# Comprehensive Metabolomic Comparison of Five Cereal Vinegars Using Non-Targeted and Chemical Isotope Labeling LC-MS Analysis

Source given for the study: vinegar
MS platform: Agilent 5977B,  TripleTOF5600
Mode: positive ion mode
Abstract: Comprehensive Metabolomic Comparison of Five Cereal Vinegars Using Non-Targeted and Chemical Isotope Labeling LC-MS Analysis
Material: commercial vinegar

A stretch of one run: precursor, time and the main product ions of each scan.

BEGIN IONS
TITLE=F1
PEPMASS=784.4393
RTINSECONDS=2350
80.954 25
198.855 9
254.822 30
256.823 5
258.820 22
312.780 22
372.741 42
376.725 27
430.681 26
432.690 100
434.705 58
490.654 69
511.402 21
552.593 29
553.436 29
579.548 60
610.544 31
666.504 96
668.503 16
END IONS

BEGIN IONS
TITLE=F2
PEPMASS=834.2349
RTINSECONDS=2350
147.071 17
221.083 31
222.083 21
269.003 23
281.045 89
282.056 16
283.044 31
355.068 100
356.082 35
357.061 52
357.079 39
573.647 22
753.498 76
END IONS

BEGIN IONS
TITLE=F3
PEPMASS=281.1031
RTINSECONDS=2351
70.065 5
95.042 11
122.040 6
123.027 6
129.069 13
149.025 55
150.024 62
151.030 100
202.044 48
203.058 12
END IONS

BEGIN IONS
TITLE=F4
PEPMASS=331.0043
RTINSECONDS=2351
70.070 15
80.973 12
82.980 16
98.987 100
224.086 20
END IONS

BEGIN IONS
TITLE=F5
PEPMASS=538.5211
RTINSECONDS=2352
147.066 40
148.066 23
149.056 11
207.030 18
223.062 28
250.982 26
267.018 30
281.040 27
281.058 45
282.048 74
282.275 57
283.051 100
310.305 12
326.960 29
328.956 34
343.010 26
417.038 83
505.083 60
505.106 26
505.134 16
521.134 32
538.527 65
END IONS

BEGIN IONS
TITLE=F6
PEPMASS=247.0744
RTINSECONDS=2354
66.037 6
81.065 2
91.053 4
107.062 2
124.088 100
148.076 2
148.091 14
165.112 3
165.130 3
202.044 6
END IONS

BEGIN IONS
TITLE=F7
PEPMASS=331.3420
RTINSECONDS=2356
57.073 7
77.044 9
80.973 25
98.984 100
313.278 26
331.339 44
END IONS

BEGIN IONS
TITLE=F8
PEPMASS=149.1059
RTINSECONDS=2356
53.005 11
53.043 4
57.938 12
59.051 6
65.040 100
77.037 3
77.043 15
79.055 3
80.047 1
80.053 5
93.034 34
98.965 9
104.048 1
121.030 34
121.077 8
131.062 7
132.069 5
133.085 5
149.107 52
END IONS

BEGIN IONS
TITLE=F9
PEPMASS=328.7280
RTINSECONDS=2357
80.948 7
80.974 12
98.985 100
130.074 9
174.993 3
END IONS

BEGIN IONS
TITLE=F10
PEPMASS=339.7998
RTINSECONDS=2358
57.071 4
69.072 37
80.949 45
81.070 15
97.098 44
107.962 52
109.105 17
120.001 6
282.275 28
304.319 10
322.319 100
END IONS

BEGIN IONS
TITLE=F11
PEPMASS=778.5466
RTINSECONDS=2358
196.871 8
254.823 68
283.257 81
312.778 38
430.684 100
496.302 36
524.338 12
546.617 56
577.432 51
662.531 14
END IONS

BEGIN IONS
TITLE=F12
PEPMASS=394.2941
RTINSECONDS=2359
80.949 9
85.064 2
134.095 3
184.983 3
218.081 11
242.843 4
377.331 10
394.291 100
END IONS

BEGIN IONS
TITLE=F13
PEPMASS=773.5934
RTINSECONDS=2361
81.076 5
221.083 19
222.095 14
281.046 9
311.256 30
311.276 10
312.242 6
312.263 3
339.286 52
340.292 10
340.301 7
357.154 14
369.131 3
493.825 12
575.502 7
576.512 33
576.530 31
594.529 4
773.591 100
END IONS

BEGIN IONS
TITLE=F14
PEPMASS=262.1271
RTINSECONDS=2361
57.072 26
58.071 100
77.041 77
80.056 63
91.057 17
112.110 56
134.091 20
161.093 44
244.102 27
END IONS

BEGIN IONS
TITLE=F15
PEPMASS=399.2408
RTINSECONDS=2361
147.064 4
149.018 14
150.023 9
170.045 19
175.013 39
199.070 10
381.309 98
399.244 100
END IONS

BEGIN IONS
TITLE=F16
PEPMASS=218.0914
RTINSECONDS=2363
55.059 1
65.040 1
70.068 7
71.057 1
81.036 1
84.082 14
85.029 2
96.079 1
128.103 6
135.925 4
138.097 2
152.107 1
156.096 17
182.117 7
200.127 100
END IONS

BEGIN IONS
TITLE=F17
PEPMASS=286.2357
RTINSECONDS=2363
80.946 31
82.947 96
98.101 34
121.067 75
215.176 100
END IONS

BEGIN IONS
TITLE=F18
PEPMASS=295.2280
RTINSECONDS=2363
51.025 8
55.058 9
77.042 10
91.054 47
149.023 72
152.066 58
199.024 100
199.039 17
201.041 85
END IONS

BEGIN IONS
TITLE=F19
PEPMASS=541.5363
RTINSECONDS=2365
88.075 3
254.246 6
256.261 11
256.279 9
257.249 5
257.271 6
283.047 5
283.258 5
284.290 10
312.310 24
541.531 100
END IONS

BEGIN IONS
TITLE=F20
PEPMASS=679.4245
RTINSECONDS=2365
343.047 10
399.097 21
455.168 15
511.239 100
511.274 4
567.313 39
623.389 57
679.427 13
END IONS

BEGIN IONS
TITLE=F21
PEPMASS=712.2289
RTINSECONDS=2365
119.083 24
283.265 54
312.788 38
425.317 100
453.351 46
712.229 58
END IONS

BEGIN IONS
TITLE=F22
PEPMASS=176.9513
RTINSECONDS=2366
51.030 5
57.937 18
59.931 13
65.041 6
80.050 20
94.900 100
98.957 4
98.968 15
100.961 11
131.070 17
135.927 41
148.078 7
END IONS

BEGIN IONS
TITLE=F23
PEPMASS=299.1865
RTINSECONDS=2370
57.069 87
73.047 16
80.953 52
81.076 17
84.084 18
109.097 81
210.185 56
299.183 100
END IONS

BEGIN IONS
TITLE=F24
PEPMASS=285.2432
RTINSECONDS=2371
57.077 24
67.054 26
81.071 9
140.149 12
174.863 100
215.889 15
END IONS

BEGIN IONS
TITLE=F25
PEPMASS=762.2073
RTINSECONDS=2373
208.029 5
221.089 22
223.083 16
281.054 70
282.049 24
283.044 37
285.046 24
343.026 7
357.069 27
429.091 23
488.667 24
546.596 51
762.196 100
END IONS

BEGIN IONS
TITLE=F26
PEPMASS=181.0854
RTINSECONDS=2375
68.048 4
77.037 4
85.075 45
152.066 6
153.061 36
153.142 24
181.082 100
END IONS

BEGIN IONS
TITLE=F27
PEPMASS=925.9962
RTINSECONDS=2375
198.212 3
198.222 7
199.228 4
925.988 100
END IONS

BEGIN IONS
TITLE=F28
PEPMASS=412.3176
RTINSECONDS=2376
57.071 3
254.812 7
366.374 17
396.161 26
412.319 100
END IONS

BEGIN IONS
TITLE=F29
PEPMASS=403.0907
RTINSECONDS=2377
69.003 8
129.020 83
139.005 51
157.017 12
185.074 84
213.065 14
213.076 35
240.085 15
295.088 24
367.084 60
385.093 100
END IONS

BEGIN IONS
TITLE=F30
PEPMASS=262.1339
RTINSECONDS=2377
55.021 27
80.944 100
84.079 34
END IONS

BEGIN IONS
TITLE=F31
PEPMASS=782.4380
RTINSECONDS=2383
196.864 14
196.875 10
198.868 27
254.823 12
254.834 8
256.819 78
314.781 75
374.742 19
376.744 9
432.687 81
434.708 10
490.662 16
515.742 16
548.608 65
606.548 12
606.576 24
608.586 12
664.518 12
666.499 28
666.533 100
666.662 25
782.435 98
END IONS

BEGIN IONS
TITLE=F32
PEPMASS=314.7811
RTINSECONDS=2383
57.078 12
80.949 100
82.947 41
196.863 21
297.254 35
END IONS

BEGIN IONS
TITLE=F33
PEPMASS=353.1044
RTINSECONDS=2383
230.136 35
353.107 100
END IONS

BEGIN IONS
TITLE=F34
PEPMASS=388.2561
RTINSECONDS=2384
73.048 28
83.051 2
111.044 3
129.057 5
133.014 1
149.046 1
178.961 6
184.982 4
206.997 3
207.040 5
222.945 12
248.980 10
250.967 37
265.024 18
267.000 100
281.048 25
339.041 1
355.068 100
355.094 4
371.103 13
END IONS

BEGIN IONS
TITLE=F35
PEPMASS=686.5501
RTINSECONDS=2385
147.061 12
149.056 7
207.038 31
221.087 20
269.000 19
281.034 15
341.015 24
342.027 18
343.012 27
343.034 20
355.072 70
356.066 11
413.263 12
413.316 30
429.091 53
430.068 18
430.105 12
431.090 100
441.322 56
523.493 7
551.517 13
686.548 15
END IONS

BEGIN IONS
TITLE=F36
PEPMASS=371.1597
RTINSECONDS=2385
57.071 9
73.048 39
101.062 15
111.043 21
129.057 18
147.059 10
147.068 8
191.001 5
192.984 5
207.043 5
222.932 9
222.945 8
248.988 28
250.969 83
252.935 8
265.025 6
267.002 100
268.975 15
281.051 53
355.049 13
355.071 31
371.156 7
END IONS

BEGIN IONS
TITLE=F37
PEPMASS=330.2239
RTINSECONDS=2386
71.052 15
98.977 18
98.986 18
124.093 93
165.100 35
312.311 65
312.329 100
END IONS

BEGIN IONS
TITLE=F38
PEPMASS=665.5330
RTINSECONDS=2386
497.292 100
END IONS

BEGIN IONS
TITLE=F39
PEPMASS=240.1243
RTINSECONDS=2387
79.041 7
80.051 35
84.080 14
105.046 8
107.063 21
109.072 5
133.064 100
134.069 9
148.072 6
191.001 21
195.125 7
207.033 21
212.081 14
240.122 92
END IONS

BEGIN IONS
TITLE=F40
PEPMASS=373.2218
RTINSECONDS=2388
73.052 4
250.979 7
269.004 100
357.057 86
END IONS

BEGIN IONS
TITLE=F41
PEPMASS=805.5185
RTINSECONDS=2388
196.857 5
198.858 15
254.808 12
254.824 27
256.830 100
312.789 19
314.784 6
318.773 19
370.742 91
372.728 14
372.741 7
374.738 11
430.681 30
488.659 56
604.575 45
608.557 27
722.482 20
724.484 75
733.536 20
805.523 48
END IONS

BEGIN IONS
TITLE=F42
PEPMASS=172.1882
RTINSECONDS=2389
53.041 33
55.055 51
57.937 87
77.042 20
128.068 78
156.067 29
156.078 100
157.094 86
END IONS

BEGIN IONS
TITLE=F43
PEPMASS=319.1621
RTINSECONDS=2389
80.953 9
135.007 12
261.201 16
319.164 100
END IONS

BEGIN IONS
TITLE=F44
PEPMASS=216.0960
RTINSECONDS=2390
70.069 10
71.053 20
86.099 34
92.906 3
112.075 9
121.062 6
126.091 36
128.100 3
133.932 13
157.021 5
198.109 100
END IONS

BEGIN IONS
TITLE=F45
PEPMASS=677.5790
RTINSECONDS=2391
378.300 2
631.514 9
659.545 3
677.576 100
END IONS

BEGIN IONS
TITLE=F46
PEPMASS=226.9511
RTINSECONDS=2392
69.070 12
80.052 40
90.978 85
181.081 100
209.068 64
END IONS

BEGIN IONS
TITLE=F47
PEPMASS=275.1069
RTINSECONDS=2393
89.085 7
174.050 5
201.044 22
202.045 100
END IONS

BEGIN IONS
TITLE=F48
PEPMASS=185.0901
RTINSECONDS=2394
57.937 95
58.944 44
70.064 10
98.962 100
99.969 41
102.931 3
114.953 28
126.967 54
144.076 4
END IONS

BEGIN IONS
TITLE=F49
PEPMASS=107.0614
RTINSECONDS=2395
50.022 15
51.027 72
53.043 31
54.036 8
62.017 22
63.023 6
77.040 37
78.039 46
80.049 100
90.033 13
107.059 14
END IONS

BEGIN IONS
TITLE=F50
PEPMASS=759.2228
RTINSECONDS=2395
73.047 16
147.066 13
208.027 2
221.081 16
222.081 7
248.991 5
267.002 8
281.056 32
282.045 21
282.061 3
327.957 9
341.005 6
341.024 9
341.046 9
342.009 20
355.075 9
356.052 3
356.075 13
416.026 6
430.099 62
504.105 35
759.226 100
END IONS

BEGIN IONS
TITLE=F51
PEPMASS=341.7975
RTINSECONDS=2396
80.954 100
82.948 11
198.859 23
END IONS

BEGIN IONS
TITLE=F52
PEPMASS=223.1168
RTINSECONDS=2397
73.050 5
80.055 7
87.044 4
91.053 2
115.000 8
118.998 10
121.037 8
133.014 10
136.036 9
149.021 40
162.970 5
164.981 7
191.002 79
207.032 100
END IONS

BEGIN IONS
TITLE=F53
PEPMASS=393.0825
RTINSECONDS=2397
149.019 90
150.027 100
150.038 30
322.257 15
END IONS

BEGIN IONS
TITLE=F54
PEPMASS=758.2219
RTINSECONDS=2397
73.051 10
147.066 14
207.023 3
207.034 6
221.084 9
221.096 2
265.019 12
281.048 58
326.964 7
340.982 2
341.017 28
355.067 28
415.018 6
415.049 2
429.090 31
430.691 6
503.091 5
503.106 20
503.130 9
758.218 100
END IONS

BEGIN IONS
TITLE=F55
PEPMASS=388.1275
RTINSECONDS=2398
73.048 33
83.053 3
101.056 3
129.057 4
133.011 8
147.063 7
149.043 5
191.003 3
196.980 3
248.993 15
250.967 37
265.007 4
265.027 7
266.999 100
268.979 3
281.055 22
353.944 3
355.066 100
371.086 11
371.121 3
END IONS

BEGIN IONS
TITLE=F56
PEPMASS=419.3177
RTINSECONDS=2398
57.077 4
71.090 48
121.024 6
149.022 100
END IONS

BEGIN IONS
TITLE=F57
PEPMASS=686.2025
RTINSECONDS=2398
73.048 7
207.033 18
208.031 10
221.079 14
221.094 7
225.039 7
267.004 10
282.047 10
283.044 11
324.982 7
340.998 14
341.023 27
342.012 19
343.016 43
355.070 16
356.069 10
357.070 9
401.972 8
429.082 33
431.079 37
431.105 10
686.195 100
END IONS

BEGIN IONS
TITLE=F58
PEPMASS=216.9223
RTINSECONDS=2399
80.947 73
81.035 10
90.976 100
199.113 16
END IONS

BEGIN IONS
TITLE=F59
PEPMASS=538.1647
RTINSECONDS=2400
73.049 11
147.064 33
149.064 20
207.032 14
209.032 13
265.021 16
267.027 21
281.049 62
282.046 15
282.061 25
283.047 100
326.965 21
327.969 6
328.964 29
328.981 7
343.024 22
416.051 10
417.029 22
417.040 24
505.087 19
505.108 40
521.132 26
END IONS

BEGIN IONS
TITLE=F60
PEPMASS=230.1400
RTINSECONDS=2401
66.037 25
70.066 2
80.055 2
98.059 6
107.062 9
124.086 67
131.065 5
140.108 5
148.087 54
149.076 13
149.093 5
157.081 5
159.095 25
168.076 11
185.094 9
213.099 25
230.137 100
END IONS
